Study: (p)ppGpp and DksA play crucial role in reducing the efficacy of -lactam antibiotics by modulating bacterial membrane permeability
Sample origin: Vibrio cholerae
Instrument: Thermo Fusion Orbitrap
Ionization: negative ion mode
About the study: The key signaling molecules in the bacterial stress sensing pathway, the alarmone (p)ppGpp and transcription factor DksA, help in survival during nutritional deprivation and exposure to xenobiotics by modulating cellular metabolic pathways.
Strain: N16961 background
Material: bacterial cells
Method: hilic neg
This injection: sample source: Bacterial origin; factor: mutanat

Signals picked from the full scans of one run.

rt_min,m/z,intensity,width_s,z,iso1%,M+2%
4.07,357.719,9.5e3,32,-,-,-
4.07,346.928,8.7e3,130,-,-,-
4.07,986.111,8.5e3,27,-,-,-
4.07,388.658,7.0e3,30,-,-,-
4.07,280.052,7.0e3,28,-,-,-
4.07,702.360,6.8e3,27,-,-,-
4.07,219.845,5.8e3,23,-,-,-
4.07,342.726,5.7e3,30,-,-,-
4.07,282.809,5.6e3,32,-,-,-
4.07,433.649,5.5e3,30,-,-,-
4.07,274.867,5.4e3,37,-,-,-
4.07,600.474,5.0e3,11,-,-,-
4.10,255.822,4.1e4,39,-,-,-
4.10,260.762,3.7e4,37,-,-,-
4.10,330.700,3.7e4,37,-,-,-
4.10,482.559,2.7e4,25,-,-,-
4.10,250.145,1.8e4,200,-,-,-
4.10,540.518,1.6e4,25,-,-,-
4.10,390.655,1.4e4,39,-,-,-
4.10,688.383,1.4e4,25,-,-,-
4.10,392.653,1.4e4,30,-,-,-
4.10,556.492,1.3e4,34,-,-,-
4.10,466.585,1.3e4,34,-,-,-
4.10,706.355,1.1e4,30,-,-,-
4.10,162.842,1.1e4,19,-,-,-
4.10,115.921,9.9e3,44,-,-,-
4.10,478.565,9.6e3,27,-,-,-
4.10,276.825,9.2e3,43,-,-,-
4.10,153.030,9.1e3,27,-,-,-
4.10,136.997,8.6e3,89,-,-,-
4.10,250.973,8.6e3,28,-,-,-
4.10,285.783,8.3e3,37,-,-,-
4.10,560.487,8.2e3,25,-,-,-
4.10,116.080,7.8e3,80,-,-,-
4.10,990.106,7.7e3,18,-,-,-
4.10,988.108,7.5e3,25,-,-,-
4.10,544.512,7.3e3,25,-,-,-
4.10,108.021,7.2e3,99,-,-,-
4.10,628.428,7.1e3,28,-,-,-
4.10,316.995,6.6e3,21,-,-,-
4.10,376.799,5.6e3,23,-,-,-
4.10,762.317,5.6e3,21,-,-,-
4.10,160.911,5.5e3,51,-,-,-
4.10,356.742,5.2e3,21,-,-,-
4.10,984.114,5.1e3,12,-,-,-
4.13,184.831,3.0e4,43,-,-,-
4.13,336.692,2.4e4,37,-,-,-
4.13,480.562,2.1e4,35,-,-,-
4.13,484.557,1.7e4,27,-,-,-
4.13,410.624,1.6e4,32,-,-,-
4.13,137.918,1.5e4,39,-,-,-
4.13,464.588,1.4e4,28,-,-,-
4.13,185.022,1.3e4,34,-,-,-
4.13,690.381,1.2e4,28,-,-,-
4.13,630.425,1.1e4,25,-,-,-
4.13,468.583,1.1e4,25,-,-,-
4.13,542.515,1.0e4,30,-,-,-
4.13,300.749,9.3e3,37,-,-,-
4.13,96.922,8.6e3,39,-,-,-
4.13,507.581,7.2e3,28,-,-,-
4.13,104.954,7.2e3,43,-,-,-
4.13,278.822,7.0e3,35,-,-,-
4.13,450.611,6.6e3,18,-,-,-
4.13,158.847,6.5e3,74,-,-,-
4.13,382.886,6.4e3,90,-,-,-
4.13,782.285,6.2e3,16,-,-,-
4.13,236.971,6.1e3,60,-,-,-
4.13,314.731,6.0e3,21,-,-,-
4.13,780.287,6.0e3,7,-,-,-
4.13,254.968,6.0e3,27,-,-,-
4.13,374.682,5.8e3,11,-,-,-
4.13,338.689,5.7e3,35,-,-,-
4.13,145.950,5.7e3,18,-,-,-
4.13,412.622,5.6e3,21,-,-,-
4.13,302.100,5.5e3,18,-,-,-
4.13,972.134,5.4e3,25,-,-,-
4.13,173.004,5.4e3,19,-,-,-
4.13,540.169,5.3e3,12,-,-,-
4.13,246.075,5.3e3,9,-,-,-
4.16,233.078,6.3e4,34,1,10,-
4.16,240.793,1.5e4,39,-,-,-
4.16,558.489,1.3e4,28,-,-,-
4.16,614.451,1.3e4,19,-,-,-
4.16,554.495,1.2e4,32,-,-,-
4.16,404.632,1.2e4,35,-,-,-
4.16,538.521,1.2e4,25,-,-,-
4.16,704.357,1.2e4,27,-,-,-
4.16,417.101,1.1e4,14,-,-,-
4.16,616.448,9.5e3,28,-,-,-
4.16,466.012,9.0e3,27,-,-,-
4.16,612.454,8.7e3,19,-,-,-
4.16,708.352,8.6e3,28,-,-,-
4.16,634.419,8.2e3,27,-,-,-
4.16,343.742,7.6e3,30,-,-,-
4.16,618.445,7.3e3,23,-,-,-
4.16,302.867,5.9e3,25,-,-,-
4.16,509.579,5.6e3,19,-,-,-
4.16,232.059,5.2e3,28,-,-,-
4.16,364.773,4.9e3,11,-,-,-
4.19,242.790,2.4e4,39,-,-,-
4.19,278.055,2.0e4,32,-,-,-
4.19,392.079,1.5e4,28,-,-,-
4.19,464.015,1.5e4,23,-,-,-
4.19,290.841,1.2e4,34,-,-,-
4.19,268.793,1.1e4,37,-,-,-
4.19,222.030,1.1e4,32,-,-,-
4.19,186.828,1.1e4,35,-,-,-
4.19,632.422,1.1e4,30,-,-,-
4.19,686.386,7.6e3,23,-,-,-
4.19,470.580,6.1e3,21,-,-,-
4.19,286.854,5.6e3,32,-,-,-
4.19,583.511,5.1e3,11,-,-,-
4.19,676.404,5.1e3,18,-,-,-
4.19,340.729,5.0e3,25,-,-,-
4.19,524.544,4.9e3,16,-,-,-
4.19,118.927,4.9e3,14,-,-,-
4.21,145.014,5.9e4,35,-,-,-
4.21,296.074,3.7e4,34,-,-,-
4.21,112.896,2.9e4,46,-,-,-
4.21,367.136,2.5e4,9,-,-,-
4.21,143.046,2.0e4,37,-,-,-
4.21,74.025,1.7e4,19,-,-,-
4.21,219.978,1.3e4,9,-,-,-
4.21,300.869,1.3e4,46,-,-,-
4.21,244.788,1.1e4,41,-,-,-
4.21,130.957,9.1e3,50,-,-,-
4.21,204.005,7.9e3,7,-,-,-
4.21,486.554,7.1e3,30,-,-,-
4.21,764.314,7.1e3,18,-,-,-
4.21,292.838,7.0e3,41,-,-,-
4.21,302.746,6.2e3,28,-,-,-
4.21,165.032,5.2e3,27,-,-,-
4.21,598.477,5.0e3,18,-,-,-
4.24,144.111,6.4e4,211,1,7,-
4.24,242.078,4.1e4,34,1,11,-
4.24,248.033,2.1e4,50,-,-,-
4.24,240.002,1.1e4,44,-,-,-
4.24,359.125,9.6e3,9,-,-,-
4.24,234.158,9.6e3,110,-,-,-
4.24,256.903,9.3e3,27,-,-,-
4.24,338.019,6.7e3,23,-,-,-
4.24,130.051,5.5e3,16,-,-,-
4.27,343.199,7.3e3,16,-,-,-
4.27,298.752,6.3e3,30,-,-,-
4.27,118.041,5.5e3,27,-,-,-
4.27,314.885,5.2e3,32,-,-,-
4.30,390.082,4.4e4,30,1,17,-
4.30,204.020,2.9e4,25,-,-,-
4.30,238.004,2.7e4,43,-,-,-
4.30,262.049,2.3e4,48,-,-,-
4.30,326.110,1.7e4,28,-,-,-
4.30,188.046,1.0e4,44,-,-,-
4.30,222.968,9.6e3,50,-,-,-
4.30,158.912,6.0e3,60,-,-,-
4.30,102.028,6.0e3,67,-,-,-
4.33,206.017,1.1e4,44,-,-,-
4.33,159.066,7.5e3,43,-,-,-
4.33,178.952,6.4e3,16,-,-,-
4.33,190.037,5.4e3,39,-,-,-
4.36,600.730,1.2e4,14,-,-,-
4.36,91.030,1.1e4,85,-,-,-
4.36,248.973,8.6e3,193,-,-,-
4.36,246.073,6.7e3,12,-,-,-
4.36,750.592,6.6e3,7,-,-,-
4.39,540.774,1.9e4,14,-,-,-
4.39,452.864,1.7e4,14,-,-,-
4.39,165.022,1.5e4,43,-,-,-
4.39,524.800,1.2e4,16,-,-,-
4.39,692.634,1.1e4,9,-,-,-
4.39,528.794,1.1e4,12,-,-,-
4.39,614.706,9.5e3,11,-,-,-
4.39,676.660,8.0e3,11,-,-,-
4.39,766.566,7.5e3,9,-,-,-
4.39,136.863,6.2e3,67,-,-,-
4.39,620.698,6.1e3,9,-,-,-
4.39,92.025,5.6e3,34,-,-,-
4.39,493.860,5.1e3,7,-,-,-
4.42,468.838,5.5e4,14,-,-,-
4.42,466.841,4.1e4,16,-,-,-
4.42,542.771,3.2e4,14,-,-,-
4.42,470.836,2.3e4,12,-,-,-
4.42,376.935,2.2e4,16,-,-,-
4.42,544.768,1.8e4,12,-,-,-
4.42,526.797,1.7e4,12,-,-,-
4.42,450.867,1.6e4,16,-,-,-
4.42,344.969,1.5e4,12,-,-,-
4.42,618.701,1.4e4,11,-,-,-
4.42,396.903,1.3e4,21,-,-,-
4.42,752.845,1.2e4,12,-,-,-
4.42,355.109,1.1e4,35,-,-,-
4.42,602.727,1.0e4,12,-,-,-
4.42,690.636,1.0e4,14,-,-,-
4.42,419.928,7.9e3,12,-,-,-
4.42,418.951,7.3e3,12,-,-,-
4.42,734.874,6.3e3,11,-,-,-
4.42,598.733,6.2e3,11,-,-,-
4.42,546.766,6.1e3,9,-,-,-
4.42,694.631,6.0e3,7,-,-,-
4.42,213.150,5.9e3,46,-,-,-
4.42,495.857,5.3e3,9,-,-,-
4.45,394.906,5.1e4,16,-,-,-
4.45,676.915,2.3e4,14,-,-,-
4.45,678.912,1.9e4,14,-,-,-
4.45,345.995,1.7e4,18,-,-,-
4.45,604.980,1.7e4,14,-,-,-
4.45,378.932,1.5e4,14,-,-,-
4.45,616.704,1.5e4,14,-,-,-
4.45,398.131,1.4e4,27,-,-,-
4.45,402.937,1.0e4,18,-,-,-
4.45,660.941,1.0e4,11,-,-,-
4.45,750.848,9.7e3,12,-,-,-
4.45,736.871,8.5e3,11,-,-,-
4.45,489.113,7.4e3,7,-,-,-
4.45,754.842,7.0e3,9,-,-,-
4.45,454.862,6.8e3,12,-,-,-
4.45,662.938,6.2e3,18,-,-,-
4.45,490.886,6.0e3,9,-,-,-
4.48,343.020,5.4e4,21,1,11,-
4.48,349.125,4.6e4,9,-,-,-
4.48,303.002,4.2e4,23,-,-,-
4.48,602.982,4.1e4,14,-,-,-
4.48,152.996,2.1e4,23,-,-,-
4.48,327.046,1.9e4,21,-,-,-
4.48,135.030,1.6e4,27,-,-,-
4.48,201.968,1.6e4,9,-,-,-
4.48,600.156,1.3e4,16,-,-,-
4.48,426.982,1.0e4,18,-,-,-
4.48,813.057,9.0e3,9,-,-,-
4.48,173.082,7.8e3,19,-,-,-
4.48,826.777,7.6e3,9,-,-,-
4.48,175.061,7.0e3,37,-,-,-
4.48,285.083,5.0e3,37,-,-,-
4.48,156.067,4.9e3,18,-,-,-
4.48,166.076,4.9e3,19,-,-,-
4.51,329.005,3.7e4,21,-,-,-
4.51,513.076,1.4e4,16,-,-,-
4.51,308.099,1.1e4,7,-,-,-
4.51,336.095,1.1e4,35,-,-,-
4.51,416.953,1.1e4,16,-,-,-
4.51,749.933,9.6e3,19,-,-,-
4.51,313.031,9.4e3,23,-,-,-
4.51,775.101,6.4e3,12,-,-,-
4.51,414.094,5.0e3,14,-,-,-
4.51,140.035,4.9e3,16,-,-,-
4.54,213.017,1.3e4,34,-,-,-
4.54,304.999,1.3e4,27,-,-,-
4.54,171.006,1.2e4,23,-,-,-
4.54,886.989,6.3e3,9,-,-,-
4.57,354.106,6.4e4,39,-,-,-
4.57,602.068,6.2e4,18,1,17,-
4.57,147.045,4.4e4,44,-,-,-
4.57,676.000,3.6e4,19,1,17,72
4.57,640.024,1.4e4,18,-,-,-
4.57,812.142,1.3e4,14,-,-,-
4.57,660.026,8.2e3,19,-,-,-
4.57,586.094,8.2e3,16,-,-,-
4.57,679.995,7.5e3,16,-,-,-
4.57,825.863,7.2e3,18,-,-,-
4.57,662.024,6.6e3,18,-,-,-
4.57,735.956,5.7e3,14,-,-,-
4.57,774.185,5.7e3,9,-,-,-
4.57,80.917,5.0e3,28,-,-,-
4.60,217.119,2.2e4,19,-,-,-
4.60,751.930,1.2e4,21,-,-,-
4.60,282.025,1.1e4,30,-,-,-
4.60,260.060,9.9e3,53,-,-,-
4.60,244.996,9.7e3,21,-,-,-
4.60,713.956,9.7e3,18,-,-,-
4.60,715.954,8.8e3,12,-,-,-
4.60,485.120,7.6e3,12,-,-,-
4.60,673.174,6.4e3,7,-,-,-
4.60,697.982,5.3e3,12,-,-,-
4.63,566.091,3.6e4,16,1,20,-
4.63,811.227,2.9e4,16,1,31,-
4.63,300.009,1.4e4,57,-,-,-
4.63,302.007,1.4e4,57,-,-,-
4.63,447.164,1.0e4,12,-,-,-
4.63,885.159,9.6e3,14,-,-,-
4.63,363.120,9.2e3,19,-,-,-
4.63,961.091,5.8e3,11,-,-,-
4.63,887.158,5.1e3,11,-,-,-
4.63,121.039,5.0e3,21,-,-,-
4.66,604.065,2.4e4,18,1,22,-
4.66,503.175,1.7e4,21,-,-,-
4.66,351.177,1.3e4,21,-,-,-
4.66,100.040,9.9e3,43,-,-,-
4.66,127.040,8.5e3,21,-,-,-
4.66,385.162,8.3e3,14,-,-,-
4.66,148.048,6.0e3,14,-,-,-
4.66,263.089,5.5e3,43,-,-,-
4.66,171.030,5.3e3,14,-,-,-
4.66,733.959,5.2e3,14,-,-,-
4.69,451.135,1.4e4,23,-,-,-
4.69,288.157,1.3e4,12,-,-,-
4.69,131.084,1.1e4,16,-,-,-
4.69,257.057,1.0e4,53,-,-,-
4.72,113.024,2.8e4,36,-,-,-
4.72,413.179,1.4e4,21,-,-,-
4.72,539.151,8.9e3,27,-,-,-
4.72,310.151,7.2e3,18,-,-,-
4.72,282.129,7.0e3,23,-,-,-
4.75,282.029,1.0e4,16,-,-,-
4.75,342.040,9.9e3,34,-,-,-
4.75,212.090,9.4e3,37,-,-,-
4.75,231.028,9.2e3,27,-,-,-
4.75,271.069,5.7e3,20,-,-,-
4.75,612.185,5.2e3,23,-,-,-
4.75,293.003,5.1e3,12,-,-,-
4.78,228.064,3.9e4,46,-,-,-
4.78,214.049,2.6e4,50,-,-,-
4.78,160.061,1.8e4,12,-,-,-
4.78,225.062,9.9e3,34,-,-,-
4.78,280.828,8.2e3,12,-,-,-
4.78,147.030,8.1e3,28,-,-,-
4.78,187.061,6.8e3,29,-,-,-
4.78,198.075,6.7e3,50,-,-,-
4.78,99.045,5.1e3,34,-,-,-
4.81,99.009,4.3e4,12,-,-,-
4.81,338.109,3.8e4,12,-,-,-
4.81,190.952,1.2e4,12,-,-,-
4.81,438.067,1.2e4,14,-,-,-
4.81,242.052,1.2e4,39,-,-,-
4.81,752.018,7.8e3,18,-,-,-
4.81,547.975,7.7e3,9,-,-,-
4.81,679.080,6.9e3,18,-,-,-
4.81,174.978,6.3e3,21,-,-,-
4.81,661.109,5.8e3,18,-,-,-
4.81,476.041,5.8e3,7,-,-,-
4.81,513.911,5.7e3,25,-,-,-
4.83,675.086,5.0e4,28,1,29,78
4.83,161.045,2.9e4,36,-,-,-
4.83,143.035,2.8e4,34,-,-,-
4.83,400.111,2.5e4,11,-,-,-
4.83,462.148,1.7e4,27,-,-,-
4.83,474.044,1.4e4,14,-,-,-
4.83,228.908,8.9e3,7,-,-,-
4.83,297.083,7.7e3,9,-,-,-
4.83,230.067,6.7e3,18,-,-,-
4.83,277.861,6.3e3,7,-,-,-
4.83,282.041,5.6e3,27,-,-,-
4.86,364.088,3.1e4,28,-,-,-
4.86,439.978,2.6e4,30,-,-,-
4.86,687.094,1.2e4,11,-,-,-
4.86,415.973,1.1e4,32,-,-,-
4.86,449.952,1.1e4,21,-,-,-
4.86,106.041,1.1e4,105,-,-,-
4.86,786.974,9.5e3,25,-,-,-
4.86,898.881,9.2e3,20,-,-,-
4.86,822.951,9.0e3,18,-,-,-
4.86,537.956,8.6e3,30,-,-,-
4.86,701.109,8.4e3,25,-,-,-
4.86,182.057,8.2e3,7,-,-,-
4.86,826.946,8.1e3,12,-,-,-
4.86,202.072,7.0e3,12,-,-,-
4.86,886.224,6.2e3,11,-,-,-
4.86,771.000,5.3e3,14,-,-,-
4.86,173.082,5.0e3,21,-,-,-
4.89,603.133,5.2e4,25,1,20,-
4.89,340.043,3.3e4,30,-,-,-
4.89,677.065,3.1e4,23,1,26,43
4.89,345.080,2.2e4,37,-,-,-
4.89,464.023,2.2e4,28,-,-,-
4.89,478.039,1.1e4,25,-,-,-
4.89,958.177,9.3e3,12,-,-,-
4.89,617.786,8.9e3,25,-,-,-
4.89,424.005,8.4e3,27,-,-,-
4.89,750.997,8.4e3,16,-,-,-
4.89,922.201,8.0e3,11,-,-,-
4.89,628.172,7.8e3,27,-,-,-
4.89,455.991,6.9e3,23,-,-,-
4.89,896.884,5.6e3,14,-,-,-
4.89,536.081,5.2e3,14,-,-,-
4.89,419.013,5.1e3,21,-,-,-
4.92,639.109,5.5e4,27,1,19,36
4.92,429.950,4.0e4,30,-,-,-
4.92,431.947,3.2e4,30,-,-,-
4.92,328.090,3.0e4,28,-,-,-
4.92,749.018,2.7e4,20,1,26,109
4.92,625.197,2.4e4,23,1,26,-
4.92,713.042,2.4e4,21,1,22,60
4.92,350.072,2.3e4,30,-,-,-
4.92,611.182,2.3e4,27,-,-,-
4.92,413.976,1.7e4,28,-,-,-
4.92,450.007,1.6e4,34,-,-,-
4.92,453.994,1.4e4,27,-,-,-
4.92,319.058,1.3e4,28,-,-,-
4.92,441.976,1.2e4,34,-,-,-
4.92,824.949,1.2e4,20,-,-,-
4.92,661.091,1.0e4,21,-,-,-
4.92,587.158,9.1e3,21,-,-,-
4.92,527.927,8.8e3,14,-,-,-
4.92,448.049,8.8e3,27,-,-,-
4.92,659.112,8.1e3,25,-,-,-
4.92,623.135,8.0e3,23,-,-,-
4.92,752.994,7.0e3,12,-,-,-
4.92,342.106,6.8e3,27,-,-,-
4.92,735.041,6.4e3,18,-,-,-
4.92,697.067,6.2e3,14,-,-,-
4.92,848.269,5.7e3,9,-,-,-
4.95,467.924,5.7e4,25,1,17,36
